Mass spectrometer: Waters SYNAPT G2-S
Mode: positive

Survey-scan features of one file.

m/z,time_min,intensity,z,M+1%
393.325,12.56,2.7e2,-,-
307.260,12.56,1.8e2,-,-
567.343,12.57,4.0e2,-,-
529.385,12.57,3.5e2,-,-
225.216,12.57,3.5e2,-,-
133.079,12.57,3.0e2,-,-
229.232,12.57,2.7e2,-,-
523.483,12.57,2.3e2,-,-
126.953,12.57,1.7e2,-,-
273.218,12.58,4.3e2,-,-
371.280,12.58,3.2e2,-,-
137.035,12.58,3.2e2,-,-
349.293,12.58,3.1e2,-,-
271.151,12.58,3.0e2,-,-
397.298,12.58,2.9e2,-,-
191.174,12.58,2.8e2,-,-
82.057,12.58,2.7e2,-,-
327.200,12.58,2.7e2,-,-
219.206,12.58,2.4e2,-,-
123.059,12.58,2.4e2,-,-
505.323,12.58,2.0e2,-,-
709.382,12.59,3.4e2,-,-
573.417,12.59,2.6e2,-,-
818.389,12.62,3.2e2,-,-
397.300,12.62,3.0e2,-,-
664.527,12.62,2.5e2,-,-
250.176,12.62,2.1e2,-,-
283.076,12.63,3.2e2,-,-
277.212,12.63,2.9e2,-,-
399.258,12.63,2.6e2,-,-
848.547,12.63,2.3e2,-,-
551.445,12.64,3.8e2,-,-
121.057,12.64,3.1e2,-,-
109.094,12.64,2.5e2,-,-
319.227,12.64,2.2e2,-,-
546.407,12.66,4.1e2,-,-
181.102,12.66,3.7e2,-,-
425.330,12.66,3.2e2,-,-
284.236,12.66,2.7e2,-,-
233.071,12.66,2.6e2,-,-
313.272,12.66,2.5e2,-,-
388.398,12.66,2.3e2,-,-
127.079,12.66,1.7e2,-,-
729.510,12.69,4.0e2,-,-
68.042,12.69,3.8e2,-,-
614.497,12.69,3.4e2,-,-
156.107,12.69,3.4e2,-,-
119.053,12.69,2.0e2,-,-
609.320,12.69,1.7e2,-,-
363.253,12.71,3.0e2,-,-
297.221,12.71,2.3e2,-,-
367.263,12.71,2.1e2,-,-
149.089,12.71,2.0e2,-,-
730.518,12.73,3.8e2,-,-
165.984,12.73,3.7e2,-,-
156.125,12.73,3.7e2,-,-
430.394,12.73,3.2e2,-,-
183.109,12.73,2.6e2,-,-
114.084,12.73,2.1e2,-,-
171.132,12.76,4.0e2,-,-
273.220,12.76,3.9e2,-,-
365.202,12.76,3.0e2,-,-
931.789,12.76,2.4e2,-,-
125.063,12.79,4.2e2,-,-
91.497,12.79,2.8e2,-,-
246.860,12.79,2.8e2,-,-
283.261,12.82,4.3e2,-,-
245.149,12.82,3.2e2,-,-
691.520,12.82,3.1e2,-,-
262.178,12.82,2.8e2,-,-
177.071,12.82,2.5e2,-,-
402.362,12.82,2.3e2,-,-
561.241,12.82,2.2e2,-,-
275.235,12.85,4.0e2,-,-
138.059,12.85,3.6e2,-,-
117.952,12.85,3.0e2,-,-
350.256,12.85,2.9e2,-,-
327.202,12.85,2.9e2,-,-
295.201,12.85,2.4e2,-,-
729.521,12.85,2.2e2,-,-
174.143,12.85,2.1e2,-,-
285.239,12.85,2.0e2,-,-
174.096,12.91,4.3e2,-,-
467.237,12.91,4.0e2,-,-
152.094,12.91,3.9e2,-,-
232.152,12.91,3.8e2,-,-
206.098,12.91,3.6e2,-,-
665.030,12.91,3.6e2,-,-
208.115,12.91,3.2e2,-,-
199.143,12.91,3.0e2,-,-
194.100,12.91,2.6e2,-,-
72.073,12.91,2.5e2,-,-
87.997,12.94,4.1e2,-,-
338.342,12.94,3.7e2,-,-
597.971,12.94,3.6e2,-,-
135.085,12.94,3.5e2,-,-
140.989,12.94,3.4e2,-,-
365.208,12.94,2.8e2,-,-
158.089,12.94,2.7e2,-,-
123.071,12.94,2.7e2,-,-
142.126,12.94,2.4e2,-,-
453.287,12.94,2.4e2,-,-
928.722,12.94,2.3e2,-,-
234.168,12.94,1.7e2,-,-
100.502,12.97,4.3e2,-,-
506.199,12.97,4.2e2,-,-
111.059,12.97,1.7e2,-,-
435.206,13.00,4.2e2,-,-
577.219,13.00,3.4e2,-,-
701.437,13.00,3.3e2,-,-
610.204,13.00,2.7e2,-,-
495.256,13.00,2.6e2,-,-
245.223,13.00,2.4e2,-,-
840.316,13.04,4.1e2,-,-
322.180,13.04,3.5e2,-,-
672.550,13.04,3.4e2,-,-
371.256,13.04,3.3e2,-,-
229.137,13.04,3.2e2,-,-
283.080,13.04,3.2e2,-,-
698.615,13.04,3.0e2,-,-
607.402,13.04,2.8e2,-,-
183.107,13.07,3.8e2,-,-
373.188,13.07,3.7e2,-,-
746.557,13.07,3.2e2,-,-
201.109,13.07,2.9e2,-,-
233.074,13.07,2.4e2,-,-
482.380,13.07,2.4e2,-,-
102.947,13.13,3.7e2,-,-
227.101,13.13,3.6e2,-,-
150.078,13.13,3.5e2,-,-
535.263,13.13,3.0e2,-,-
258.141,13.13,2.7e2,-,-
509.465,13.13,2.4e2,-,-
113.083,13.13,2.2e2,-,-
140.985,13.16,3.9e2,-,-
112.088,13.16,3.9e2,-,-
708.587,13.16,3.6e2,-,-
312.327,13.16,3.6e2,-,-
249.180,13.16,3.2e2,-,-
145.948,13.16,2.7e2,-,-
101.957,13.16,2.4e2,-,-
733.557,13.19,4.2e2,-,-
397.274,13.19,3.0e2,-,-
499.344,13.19,3.0e2,-,-
153.070,13.19,2.5e2,-,-
256.127,13.19,2.3e2,-,-
490.224,13.19,2.2e2,-,-
228.120,13.23,4.1e2,-,-
425.330,13.23,3.8e2,-,-
419.319,13.23,3.4e2,-,-
506.198,13.23,3.4e2,-,-
615.466,13.23,3.3e2,-,-
377.328,13.23,3.1e2,-,-
96.073,13.23,3.1e2,-,-
284.234,13.23,2.9e2,-,-
195.156,13.23,2.9e2,-,-
520.345,13.23,2.8e2,-,-
371.229,13.23,2.7e2,-,-
169.102,13.26,4.2e2,-,-
327.078,13.26,3.7e2,-,-
233.070,13.26,3.1e2,-,-
557.300,13.26,2.8e2,-,-
245.150,13.26,2.7e2,-,-
240.056,13.26,2.2e2,-,-
744.609,13.26,1.9e2,-,-
841.321,13.29,3.5e2,-,-
178.128,13.29,3.2e2,-,-
72.073,13.29,2.9e2,-,-
193.122,13.29,2.9e2,-,-
414.273,13.29,2.8e2,-,-
541.330,13.29,2.8e2,-,-
218.149,13.35,4.0e2,-,-
179.105,13.35,3.6e2,-,-
685.487,13.35,3.6e2,-,-
665.557,13.35,3.2e2,-,-
261.179,13.35,3.0e2,-,-
686.566,13.35,2.8e2,-,-
149.101,13.35,2.4e2,-,-
685.458,13.38,2.9e2,-,-
94.058,13.38,2.8e2,-,-
598.467,13.38,2.6e2,-,-
166.111,13.38,2.4e2,-,-
93.037,13.42,3.7e2,-,-
523.483,13.42,3.5e2,-,-
735.542,13.42,3.3e2,-,-
164.075,13.42,3.3e2,-,-
119.053,13.42,3.0e2,-,-
686.497,13.42,2.9e2,-,-
283.261,13.42,2.8e2,-,-
607.377,13.42,2.8e2,-,-
137.084,13.45,4.1e2,-,-
229.138,13.45,3.9e2,-,-
126.060,13.45,3.9e2,-,-
584.489,13.45,3.0e2,-,-
747.556,13.45,2.6e2,-,-
402.362,13.45,2.2e2,-,-
524.465,13.48,3.9e2,-,-
599.458,13.48,3.8e2,-,-
453.216,13.48,3.5e2,-,-
789.627,13.48,3.1e2,-,-
399.256,13.48,3.0e2,-,-
140.987,13.48,2.9e2,-,-
111.048,13.48,2.8e2,-,-
96.048,13.48,2.8e2,-,-
393.301,13.48,2.6e2,-,-
206.098,13.48,2.3e2,-,-
207.133,13.48,2.0e2,-,-
232.112,13.48,1.8e2,-,-
692.518,13.51,4.1e2,-,-
664.476,13.51,3.6e2,-,-
583.480,13.51,3.5e2,-,-
166.103,13.51,3.4e2,-,-
312.326,13.51,3.1e2,-,-
451.179,13.51,2.8e2,-,-
152.087,13.57,3.0e2,-,-
201.084,13.57,2.9e2,-,-
350.257,13.57,2.1e2,-,-
690.556,13.57,1.8e2,-,-
221.147,13.60,4.3e2,-,-
136.068,13.60,4.0e2,-,-
142.091,13.60,3.7e2,-,-
191.088,13.60,2.6e2,-,-
135.072,13.64,3.9e2,-,-
659.499,13.64,2.9e2,-,-
147.072,13.64,2.8e2,-,-
752.610,13.64,2.8e2,-,-
535.264,13.64,2.4e2,-,-
313.275,13.64,2.3e2,-,-
195.118,13.67,3.2e2,-,-
100.503,13.67,2.9e2,-,-
600.467,13.67,2.9e2,-,-
467.380,13.70,4.1e2,-,-
137.087,13.70,4.1e2,-,-
459.280,13.70,3.9e2,-,-
785.304,13.70,3.6e2,-,-
427.284,13.70,2.5e2,-,-
139.080,13.76,4.2e2,-,-
192.082,13.76,4.2e2,-,-
164.096,13.76,3.9e2,-,-
125.084,13.76,3.7e2,-,-
162.082,13.76,3.6e2,-,-
425.334,13.76,3.3e2,-,-
244.126,13.76,3.0e2,-,-
789.649,13.76,2.3e2,-,-
159.060,13.79,3.3e2,-,-
141.004,13.79,3.0e2,-,-
577.223,13.79,2.4e2,-,-
467.238,13.79,1.8e2,-,-
638.624,13.79,1.6e2,-,-
176.102,13.83,3.4e2,-,-
751.595,13.83,3.4e2,-,-
708.579,13.83,3.1e2,-,-
745.563,13.83,3.1e2,-,-
96.073,13.83,2.7e2,-,-
234.131,13.83,2.4e2,-,-
84.048,13.83,2.2e2,-,-
176.099,13.86,4.2e2,-,-
677.498,13.86,3.3e2,-,-
192.141,13.86,3.3e2,-,-
365.209,13.86,2.7e2,-,-
548.439,13.89,4.0e2,-,-
183.105,13.89,3.4e2,-,-
599.460,13.89,3.4e2,-,-
259.164,13.89,3.3e2,-,-
523.486,13.89,3.3e2,-,-
168.107,13.89,2.8e2,-,-
182.122,13.89,2.3e2,-,-
279.158,13.89,2.1e2,-,-
698.616,13.92,4.1e2,-,-
191.108,13.92,3.9e2,-,-
119.053,13.92,2.4e2,-,-
110.075,13.98,3.3e2,-,-
203.124,13.98,3.2e2,-,-
179.101,13.98,3.1e2,-,-
740.662,13.98,2.7e2,-,-
707.504,14.01,3.9e2,-,-
762.598,14.01,3.6e2,-,-
717.589,14.01,3.5e2,-,-
127.079,14.01,3.2e2,-,-
284.235,14.01,3.1e2,-,-
459.286,14.01,2.8e2,-,-
227.098,14.01,2.8e2,-,-
210.167,14.01,2.5e2,-,-
654.626,14.05,4.3e2,-,-
113.084,14.05,4.1e2,-,-
139.116,14.05,4.0e2,-,-
326.216,14.05,4.0e2,-,-
220.114,14.05,4.0e2,-,-
380.228,14.05,3.5e2,-,-
721.530,14.05,3.3e2,-,-
191.087,14.05,2.9e2,-,-
185.077,14.05,2.8e2,-,-
195.155,14.05,2.6e2,-,-
114.084,14.05,2.2e2,-,-
108.060,14.08,4.2e2,-,-
206.098,14.08,3.4e2,-,-
164.096,14.08,3.3e2,-,-
162.072,14.08,3.3e2,-,-
208.116,14.08,3.0e2,-,-
150.060,14.08,2.6e2,-,-
69.037,14.08,2.3e2,-,-
735.535,14.08,2.2e2,-,-
605.390,14.08,1.9e2,-,-
247.163,14.11,3.8e2,-,-
775.610,14.11,3.4e2,-,-
689.552,14.11,3.3e2,-,-
183.107,14.11,3.1e2,-,-
262.176,14.11,2.6e2,-,-
597.100,14.11,2.5e2,-,-
637.433,14.11,2.5e2,-,-
367.264,14.11,1.7e2,-,-
620.526,14.15,2.7e2,-,-
607.379,14.20,3.8e2,-,-
665.418,14.20,3.4e2,-,-
402.362,14.20,3.1e2,-,-
180.107,14.20,2.7e2,-,-
268.129,14.20,2.2e2,-,-
199.092,14.20,2.2e2,-,-
201.108,14.20,2.0e2,-,-
658.496,14.23,3.0e2,-,-
199.174,14.23,2.8e2,-,-
698.609,14.23,2.5e2,-,-
718.523,14.23,2.5e2,-,-
297.219,14.26,3.6e2,-,-
123.069,14.26,3.4e2,-,-
335.125,14.26,3.3e2,-,-
435.203,14.26,2.4e2,-,-
627.239,14.29,3.3e2,-,-
213.108,14.29,2.9e2,-,-
678.500,14.29,2.5e2,-,-
469.191,14.29,1.7e2,-,-
677.489,14.31,4.3e2,-,-
717.524,14.31,4.0e2,-,-
216.832,14.31,3.4e2,-,-
613.075,14.31,3.3e2,-,-
326.378,14.31,2.7e2,-,-
430.393,14.31,2.2e2,-,-
917.428,14.31,1.9e2,-,-
631.576,14.31,1.8e2,-,-
371.106,14.31,1.6e2,-,-
150.084,14.34,3.1e2,-,-
691.527,14.34,3.1e2,-,-
146.991,14.34,3.0e2,-,-
365.208,14.34,2.7e2,-,-
327.202,14.34,2.6e2,-,-
355.136,14.34,2.4e2,-,-
327.076,14.34,2.0e2,-,-
721.555,14.37,3.8e2,-,-
905.755,14.37,3.6e2,-,-
200.858,14.37,3.6e2,-,-
731.549,14.37,3.5e2,-,-
479.284,14.37,3.5e2,-,-
354.287,14.37,3.2e2,-,-
174.932,14.37,3.1e2,-,-
274.870,14.37,3.0e2,-,-
232.806,14.37,3.0e2,-,-
723.070,14.37,2.8e2,-,-
759.576,14.37,2.7e2,-,-
708.583,14.37,2.6e2,-,-
747.564,14.37,2.3e2,-,-
735.552,14.37,2.2e2,-,-
146.974,14.42,4.3e2,-,-
702.523,14.42,4.2e2,-,-
451.180,14.42,3.7e2,-,-
135.073,14.42,3.7e2,-,-
394.876,14.42,3.3e2,-,-
72.073,14.42,3.2e2,-,-
226.947,14.42,2.9e2,-,-
469.363,14.42,2.8e2,-,-
824.350,14.42,2.7e2,-,-
600.461,14.42,2.5e2,-,-
166.091,14.42,2.5e2,-,-
537.499,14.44,4.2e2,-,-
158.090,14.44,3.2e2,-,-
106.943,14.44,3.1e2,-,-
785.304,14.44,2.8e2,-,-
757.565,14.44,2.6e2,-,-
284.236,14.44,1.8e2,-,-
591.342,14.44,1.7e2,-,-
429.250,14.46,4.2e2,-,-
194.112,14.46,3.4e2,-,-
610.198,14.46,2.8e2,-,-
139.117,14.46,2.6e2,-,-
229.118,14.46,2.5e2,-,-
705.497,14.46,2.4e2,-,-
506.195,14.46,2.2e2,-,-
233.073,14.46,1.8e2,-,-
90.969,14.48,4.1e2,-,-
158.958,14.48,3.4e2,-,-
381.181,14.48,2.5e2,-,-
170.090,14.51,3.8e2,-,-
577.220,14.51,3.3e2,-,-
145.948,14.55,4.0e2,-,-
313.905,14.55,3.4e2,-,-
88.995,14.57,3.6e2,-,-
133.968,14.57,2.3e2,-,-
312.326,14.57,2.2e2,-,-
79.989,14.57,2.2e2,-,-
140.954,14.61,4.2e2,-,-
192.933,14.61,3.5e2,-,-
96.965,14.61,3.0e2,-,-
207.119,14.61,2.9e2,-,-
104.948,14.61,2.9e2,-,-
234.167,14.61,2.7e2,-,-
406.177,14.65,1.8e2,-,-
89.499,14.65,1.8e2,-,-
169.102,14.70,3.0e2,-,-
258.860,14.70,2.7e2,-,-
234.130,14.70,2.7e2,-,-
125.063,14.70,2.3e2,-,-
139.080,14.70,1.9e2,-,-
215.883,14.71,2.5e2,-,-
178.129,14.73,2.7e2,-,-
